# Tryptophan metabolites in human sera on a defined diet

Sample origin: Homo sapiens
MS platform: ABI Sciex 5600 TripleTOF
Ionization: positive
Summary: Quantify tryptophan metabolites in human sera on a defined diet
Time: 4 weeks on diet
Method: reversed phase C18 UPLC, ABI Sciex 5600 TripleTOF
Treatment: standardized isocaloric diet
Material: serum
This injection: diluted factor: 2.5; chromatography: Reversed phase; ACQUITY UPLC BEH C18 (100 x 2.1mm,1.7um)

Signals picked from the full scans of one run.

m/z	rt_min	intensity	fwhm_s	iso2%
310.239	7.55	2.3e3	11	-
288.251	7.63	7.9e3	7	-
301.156	7.63	1.5e3	16	-
300.181	7.63	1.1e3	21	-
259.184	7.63	1.0e3	18	-
265.136	7.63	1.0e3	9	-
273.201	7.67	8.4e4	9	-
313.199	7.67	6.4e4	16	-
344.134	7.67	1.3e4	9	-
317.227	7.67	6.5e3	11	-
169.104	7.67	5.0e3	9	-
187.117	7.67	4.6e3	9	-
123.092	7.67	2.0e3	9	-
151.090	7.67	9.9e2	9	-
195.120	7.71	3.2e3	14	-
152.031	7.71	2.9e3	9	-
109.110	7.71	1.3e3	9	-
155.122	7.71	1.0e3	9	-
299.182	7.86	4.7e3	12	-
259.185	7.86	3.7e3	7	-
158.977	7.86	2.5e3	16	-
96.969	7.86	2.4e3	21	-
271.184	7.86	1.4e3	11	-
186.078	7.86	1.0e3	9	9
139.125	7.90	3.4e3	9	-
195.120	8.05	1.1e3	9	-
267.151	8.20	1.1e3	11	-
327.218	8.28	1.0e3	9	-
139.125	8.36	1.4e4	7	-
121.112	8.36	2.7e3	14	-
251.155	8.51	1.3e3	21	-
248.187	8.55	2.2e3	18	-
112.966	8.55	1.5e3	34	-
376.165	8.55	1.1e3	7	-
287.220	8.59	6.9e3	16	-
331.247	8.59	3.6e3	11	-
341.135	8.59	2.5e3	9	-
273.202	8.59	1.9e3	11	-
292.247	8.59	1.7e3	21	-
229.169	8.66	1.4e5	9	-
